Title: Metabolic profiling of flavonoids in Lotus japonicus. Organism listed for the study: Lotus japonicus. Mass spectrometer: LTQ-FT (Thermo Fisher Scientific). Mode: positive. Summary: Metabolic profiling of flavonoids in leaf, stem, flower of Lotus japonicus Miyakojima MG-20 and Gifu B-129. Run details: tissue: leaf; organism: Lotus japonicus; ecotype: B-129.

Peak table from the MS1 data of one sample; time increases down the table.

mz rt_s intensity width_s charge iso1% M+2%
570.340 1089 2.8e4 4 - - -
378.035 1089 4.5e4 24 - - -
671.128 1089 3.7e4 10 - - -
249.206 1089 3.2e4 8 - - -
559.441 1089 2.7e4 8 - - -
282.094 1089 1.8e4 4 - - -
838.908 1089 1.8e4 11 - - -
277.139 1090 3.2e4 6 - - -
838.658 1090 2.2e4 8 - - -
377.042 1091 3.8e4 2 - - -
379.038 1091 3.8e4 3 - - -
266.232 1092 2.2e4 5 - - -
561.832 1095 1.7e4 24 - - -
266.232 1096 2.7e4 4 - - -
493.586 1097 1.1e5 3 - - -
592.507 1097 5.1e4 5 - - -
271.187 1098 8.6e4 3 - - -
591.901 1098 7.1e4 3 - - -
249.206 1099 3.4e4 9 - - -
266.232 1100 2.2e4 4 1 26 -
376.038 1103 5.0e4 28 - - -
569.826 1103 1.6e4 87 - - -
592.104 1106 2.4e4 12 - - -
266.232 1107 2.6e4 7 - - -
591.903 1108 1.7e4 13 - - -
249.206 1109 2.6e4 4 - - -
266.232 1112 2.5e4 5 - - -
378.035 1114 4.5e4 21 - - -
249.206 1115 3.0e4 8 - - -
266.232 1116 2.4e4 7 - - -
1022.895 1116 1.9e4 8 - - -
379.036 1117 2.3e4 3 - - -
279.156 1119 1.0e5 3 - - -
1139.578 1119 9.9e4 8 - - -
811.917 1119 2.3e4 3 - - -
1126.646 1119 2.1e4 4 - - -
1140.602 1120 4.3e4 3 - - -
279.155 1124 1.9e4 6 - - -
249.206 1126 3.2e4 7 1 19 -
378.035 1128 4.4e4 13 1 20 38
266.232 1128 2.4e4 5 - - -
249.206 1130 2.8e4 7 - - -
376.038 1134 5.1e4 32 - - -
278.143 1134 2.2e4 6 - - -
298.068 1136 6.7e4 7 1 9 -
380.032 1137 3.7e4 8 - - -
368.034 1138 2.3e4 3 - - -
278.143 1138 2.8e4 4 - - -
416.625 1138 1.8e4 15 - - -
519.218 1139 5.7e4 12 - - -
546.178 1139 4.5e4 12 - - -
536.245 1139 4.3e4 16 - - -
551.173 1139 1.6e4 8 - - -
546.668 1140 6.4e4 3 - - -
409.141 1140 2.6e4 11 - - -
603.171 1140 1.7e4 23 - - -
282.095 1141 8.7e4 21 - - -
667.744 1141 8.5e4 14 2 65 -
378.035 1141 4.8e4 9 - - -
530.203 1141 3.3e4 11 2 45 -
266.232 1141 2.0e4 7 - - -
408.639 1142 5.5e4 19 - - -
546.680 1142 2.1e4 11 - - -
550.175 1143 2.6e4 11 - - -
557.174 1143 2.5e4 16 - - -
570.328 1143 5.8e4 3 - - -
572.130 1143 2.6e4 9 - - -
550.848 1144 1.6e4 35 - - -
299.074 1144 3.9e4 3 - - -
249.206 1145 2.6e4 5 - - -
379.039 1145 2.6e4 3 - - -
1120.728 1145 2.9e4 156 - - -
298.069 1147 5.0e4 9 - - -
283.098 1149 6.1e4 3 - - -
249.206 1150 2.7e4 7 - - -
278.143 1151 1.8e4 7 - - -
561.832 1152 1.7e4 20 2 88 -
380.032 1152 1.6e4 26 - - -
811.392 1153 1.8e4 3 - - -
271.185 1155 1.1e5 3 - - -
266.232 1155 2.4e4 11 - - -
1127.686 1155 1.8e4 3 - - -
342.175 1156 2.3e4 4 - - -
1102.525 1157 4.4e4 4 - - -
551.854 1157 1.7e4 4 - - -
249.206 1158 3.2e4 6 - - -
266.232 1158 2.9e4 6 - - -
570.336 1160 2.2e4 4 - - -
376.038 1161 4.5e4 6 - - -
249.206 1161 3.1e4 3 - - -
814.987 1161 3.0e4 23 - - -
816.984 1162 3.6e4 21 - - -
1139.605 1162 8.7e4 4 - - -
611.289 1162 1.9e4 4 - - -
342.176 1162 2.8e4 8 - - -
540.612 1163 2.0e4 3 - - -
1119.725 1163 7.3e4 308 - - -
376.038 1164 4.5e4 7 - - -
266.232 1164 2.5e4 4 - - -
1139.573 1165 7.8e4 3 - - -
623.181 1167 2.0e4 5 - - -
1141.657 1167 3.3e4 24 - - -
818.981 1168 1.9e4 20 - - -
266.232 1170 2.3e4 5 - - -
1139.606 1170 6.4e4 2 - - -
561.831 1171 1.7e4 16 - - -
271.189 1171 1.0e5 3 - - -
603.171 1172 2.1e4 8 - - -
278.142 1172 2.1e4 5 - - -
409.140 1173 2.8e4 5 - - -
283.098 1174 2.2e4 6 - - -
380.030 1175 7.6e4 3 - - -
261.116 1175 2.1e4 6 - - -
278.142 1176 6.0e4 6 - - -
259.609 1176 2.0e4 5 - - -
269.096 1177 7.1e4 8 - - -
416.625 1177 6.3e4 10 - - -
283.098 1177 3.8e4 6 - - -
261.116 1178 3.0e4 4 - - -
270.600 1178 2.6e4 7 - - -
249.206 1178 2.4e4 4 - - -
259.609 1179 4.3e4 5 - - -
557.174 1179 4.1e4 23 - - -
797.297 1179 3.3e4 8 - - -
269.347 1179 3.1e4 8 - - -
278.143 1180 9.2e4 7 - - -
422.620 1180 2.2e4 8 - - -
550.175 1181 8.7e4 20 - - -
668.246 1181 4.9e4 18 2 69 -
420.622 1181 4.6e4 20 - - -
400.650 1181 4.3e4 14 - - -
299.072 1181 2.2e4 7 - - -
422.165 1182 9.6e4 15 - - -
551.173 1183 4.5e4 13 - - -
261.116 1183 4.2e4 4 - - -
283.098 1183 3.8e4 5 - - -
552.172 1183 3.5e4 15 2 60 -
259.609 1184 4.2e4 5 - - -
421.621 1184 3.1e4 12 - - -
540.188 1184 2.7e4 5 - - -
536.245 1185 1.1e5 18 1 27 -
667.744 1185 8.8e4 15 - - -
519.210 1185 6.9e4 5 - - -
269.347 1185 3.8e4 9 - - -
545.674 1185 3.5e4 18 - - -
270.600 1185 2.6e4 12 - - -
421.124 1185 2.2e4 16 - - -
797.799 1185 2.5e4 11 - - -
676.232 1185 2.3e4 15 - - -
530.705 1186 7.0e4 21 - - -
550.677 1186 4.3e4 19 - - -
423.169 1186 1.9e4 13 - - -
543.177 1186 1.9e4 10 - - -
551.675 1187 3.8e4 14 - - -
417.127 1187 3.4e4 9 - - -
675.730 1187 2.6e4 21 - - -
283.098 1188 3.8e4 5 - - -
563.183 1190 1.9e4 15 - - -
380.034 1191 5.4e4 3 - - -
811.918 1191 2.2e4 25 - - -
261.116 1191 2.7e4 7 - - -
270.601 1191 1.9e4 7 - - -
561.839 1195 4.3e4 150 1 25 -
249.206 1195 2.7e4 6 - - -
603.171 1195 2.6e4 11 - - -
550.848 1195 1.8e4 52 - - -
561.832 1195 1.7e4 44 2 77 -
376.038 1196 5.4e4 23 - - -
378.035 1196 1.0e5 34 - - -
249.206 1197 2.7e4 3 - - -
266.232 1197 2.3e4 7 - - -
235.179 1199 9.8e4 3 - - -
266.232 1200 2.6e4 4 - - -
250.210 1205 3.0e4 3 - - -
278.143 1206 3.6e4 3 - - -
260.113 1208 5.5e4 13 - - -
266.232 1209 2.4e4 8 - - -
377.040 1209 5.5e4 3 - - -
408.493 1209 1.8e4 3 - - -
249.206 1211 3.2e4 14 - - -
277.139 1212 4.6e4 15 - - -
278.142 1212 4.9e4 4 - - -
266.232 1212 2.5e4 5 - - -
1139.612 1213 7.4e4 5 - - -
379.886 1214 5.4e4 3 - - -
298.069 1215 3.5e4 4 - - -
249.206 1216 2.7e4 6 - - -
207.160 1217 9.6e4 3 - - -
378.035 1218 5.2e4 7 1 21 100
249.206 1219 3.1e4 5 - - -
376.038 1221 5.5e4 17 - - -
266.232 1223 2.9e4 8 - - -
298.068 1224 3.7e4 3 - - -
278.144 1225 1.7e4 4 - - -
1101.654 1226 1.6e4 9 - - -
249.206 1227 2.8e4 4 - - -
379.890 1229 5.1e4 3 - - -
266.232 1230 2.3e4 4 1 21 -
611.284 1231 2.2e4 4 - - -
378.035 1231 4.7e4 9 - - -
266.232 1233 2.7e4 3 - - -
570.325 1234 4.1e4 3 - - -
249.206 1234 3.1e4 5 - - -
277.139 1234 2.8e4 4 - - -
376.038 1238 5.1e4 39 - - -
282.094 1240 5.3e4 3 - - -
266.232 1241 2.9e4 4 - - -
810.388 1243 3.2e4 3 - - -
378.035 1244 5.0e4 13 - - -
266.232 1244 3.0e4 8 - - -
271.188 1245 9.5e4 3 - - -
249.206 1245 3.5e4 10 - - -
277.139 1246 2.5e4 7 - - -
609.270 1248 1.0e5 3 - - -
271.188 1248 1.0e5 3 - - -
261.114 1248 3.9e4 3 - - -
378.035 1250 4.4e4 7 - - -
260.113 1250 3.3e4 6 - - -
570.322 1252 4.5e4 3 - - -
249.206 1254 3.3e4 7 - - -
378.035 1255 4.9e4 8 - - -
207.161 1256 7.9e4 3 - - -
1139.607 1257 8.3e4 4 - - -
277.139 1259 2.3e4 5 - - -
266.232 1260 2.4e4 3 - - -
810.901 1261 5.1e4 4 - - -
249.206 1261 2.9e4 3 - - -
250.208 1262 2.4e4 2 - - -
609.269 1263 9.1e4 4 - - -
224.183 1263 7.8e4 4 - - -
277.139 1266 2.2e4 5 - - -
260.113 1267 3.7e4 5 - - -
810.395 1268 5.4e4 3 - - -
266.232 1269 2.5e4 5 - - -
376.038 1270 5.3e4 11 - - -
249.206 1271 2.9e4 15 - - -
277.139 1271 2.2e4 4 - - -
380.034 1273 5.6e4 3 - - -
266.232 1274 2.6e4 7 - - -
550.848 1274 1.6e4 9 - - -
378.035 1276 5.0e4 3 - - -
260.113 1276 3.0e4 5 - - -
282.094 1277 5.6e4 6 - - -
1141.617 1278 2.6e4 5 - - -
266.232 1278 2.6e4 3 - - -
249.206 1280 3.1e4 6 1 15 -
376.038 1281 4.7e4 6 - - -
561.832 1281 1.6e4 45 - - -
378.035 1282 4.3e4 6 - - -
266.232 1282 2.8e4 5 - - -
260.112 1283 2.9e4 5 - - -
266.232 1286 2.9e4 3 - - -
376.038 1287 5.0e4 6 1 21 -
249.206 1290 3.0e4 3 - - -
266.232 1290 2.3e4 4 - - -
260.113 1292 3.1e4 6 - - -
249.206 1293 3.1e4 8 - - -
287.160 1295 2.4e4 2 - - -
266.232 1296 2.5e4 4 - - -
380.032 1296 1.6e4 10 - - -
207.161 1300 1.1e5 3 - - -
378.035 1301 5.4e4 18 - - -
249.206 1301 3.4e4 5 - - -
1124.638 1301 1.0e5 3 - - -
277.139 1304 1.7e4 8 - - -
376.038 1305 5.4e4 22 - - -
249.206 1305 3.3e4 9 - - -
266.232 1306 3.0e4 8 - - -
271.188 1306 1.7e4 10 - - -
811.919 1306 1.6e4 23 - - -
814.987 1308 4.9e4 16 1 32 -
812.990 1308 2.2e4 17 - - -
1140.615 1309 5.9e4 5 - - -
250.207 1309 2.6e4 3 - - -
378.035 1309 4.7e4 9 - - -
570.327 1310 4.7e4 3 - - -
1139.579 1311 8.6e4 3 - - -
282.093 1311 4.9e4 4 - - -
1120.728 1311 3.4e4 64 - - -
816.984 1313 4.5e4 17 1 39 59
1101.654 1313 1.8e4 7 1 80 -
249.206 1314 3.2e4 5 - - -
266.232 1314 2.9e4 5 - - -
379.883 1315 5.4e4 3 - - -
260.113 1315 2.5e4 5 - - -
569.826 1318 1.8e4 91 - - -
377.041 1319 4.3e4 3 - - -
266.232 1320 2.5e4 3 - - -
277.139 1320 1.8e4 8 - - -
249.206 1322 3.1e4 7 - - -
379.891 1323 6.7e4 3 - - -
1125.642 1324 5.5e4 3 - - -
282.094 1324 2.2e4 3 - - -
271.188 1324 1.6e4 8 - - -
287.162 1327 2.6e4 3 - - -
376.038 1328 5.4e4 23 - - -
378.035 1328 4.6e4 14 - - -
271.188 1328 1.8e4 4 - - -
1140.579 1329 7.9e4 2 - - -
249.206 1329 3.4e4 8 1 22 -
380.033 1332 5.8e4 3 - - -
377.042 1332 5.2e4 3 - - -
1142.656 1333 2.0e4 18 - - -
249.206 1334 2.8e4 4 - - -
260.113 1334 2.1e4 5 - - -
249.206 1337 3.3e4 4 - - -
277.139 1337 1.6e4 5 - - -
266.232 1337 2.9e4 14 - - -
1140.567 1338 6.6e4 3 - - -
379.888 1338 6.6e4 3 - - -
260.113 1338 2.3e4 3 - - -
378.035 1339 4.4e4 5 - - -
277.139 1340 1.7e4 6 - - -
249.206 1341 3.2e4 5 - - -
1101.655 1341 1.6e4 7 - - -
379.890 1342 4.5e4 4 - - -
260.113 1342 2.1e4 4 - - -
1119.677 1345 3.1e4 3 - - -
249.206 1345 2.9e4 3 - - -
260.113 1346 1.9e4 4 - - -
569.826 1348 1.8e4 25 - - -
249.206 1349 3.3e4 7 - - -
266.232 1349 2.6e4 6 1 22 -
250.210 1349 5.1e4 3 - - -
379.041 1349 3.7e4 3 - - -
378.035 1350 4.8e4 13 - - -
260.113 1350 2.5e4 8 - - -
1101.654 1350 1.7e4 4 - - -
271.189 1350 9.5e4 3 - - -
376.038 1351 5.1e4 7 - - -
380.032 1353 1.8e4 17 - - -
249.206 1354 3.0e4 3 - - -
607.202 1356 3.7e4 9 - - -
280.158 1358 3.0e4 5 - - -
285.113 1358 1.7e4 4 - - -
336.392 1359 3.5e4 6 - - -
420.150 1360 4.5e4 3 - - -
673.787 1360 9.3e4 19 2 41 -
336.643 1360 2.0e4 7 - - -
419.649 1360 4.3e4 20 - - -
542.214 1361 7.2e4 6 - - -
551.212 1361 2.7e4 17 - - -
808.329 1361 1.7e4 18 - - -
540.276 1362 8.7e4 16 - - -
523.241 1362 7.5e4 5 - - -
664.795 1362 6.8e4 18 2 61 -
561.205 1362 5.2e4 16 - - -
271.111 1362 4.9e4 8 2 18 -
261.625 1362 4.7e4 5 2 28 -
672.769 1362 4.2e4 17 2 125 -
684.767 1362 3.0e4 10 2 76 -
272.616 1362 2.5e4 4 - - -
892.383 1362 1.7e4 19 - - -
934.407 1362 1.6e4 11 - - -
550.848 1362 1.6e4 8 - - -
611.287 1362 1.6e4 23 - - -
424.181 1363 4.7e4 14 - - -
803.845 1363 3.9e4 17 - - -
556.706 1363 2.5e4 8 - - -
549.211 1363 1.6e4 12 - - -
378.035 1364 4.9e4 7 - - -
336.392 1364 3.4e4 7 - - -
260.113 1364 2.7e4 13 - - -
325.137 1364 2.5e4 8 - - -
277.139 1364 2.0e4 7 - - -
275.105 1364 1.8e4 8 - - -
576.161 1364 4.1e4 21 - - -
423.645 1364 3.0e4 12 - - -
541.280 1364 2.2e4 15 - - -
271.364 1364 2.1e4 7 - - -
272.615 1364 2.1e4 8 - - -
411.662 1365 1.1e5 23 - - -
556.204 1365 5.5e4 15 - - -
271.363 1365 2.8e4 16 - - -
301.087 1365 2.4e4 7 - - -
544.219 1365 2.2e4 11 - - -
665.799 1365 2.2e4 16 - - -
535.232 1365 2.1e4 5 - - -
534.736 1368 7.5e4 18 - - -
546.235 1368 7.4e4 16 - - -
280.158 1368 6.9e4 13 - - -
271.111 1368 6.0e4 7 - - -
803.344 1368 5.1e4 18 - - -
336.392 1368 3.2e4 8 - - -
685.765 1368 2.0e4 10 - - -
541.215 1368 2.0e4 16 2 61 -
267.117 1368 2.1e4 10 - - -
550.711 1368 1.1e5 17 1 29 -
412.164 1368 4.8e4 17 - - -
249.206 1368 2.7e4 8 - - -
525.256 1368 1.7e4 8 - - -
285.114 1369 4.3e4 5 - - -
272.616 1369 2.6e4 7 2 22 -
804.347 1369 2.4e4 7 - - -
550.848 1369 1.6e4 10 - - -
680.770 1370 3.6e4 8 2 76 -
686.766 1370 1.6e4 5 - - -
941.931 1372 3.0e4 7 2 94 -
412.663 1372 2.0e4 3 - - -
325.137 1373 1.7e4 5 - - -
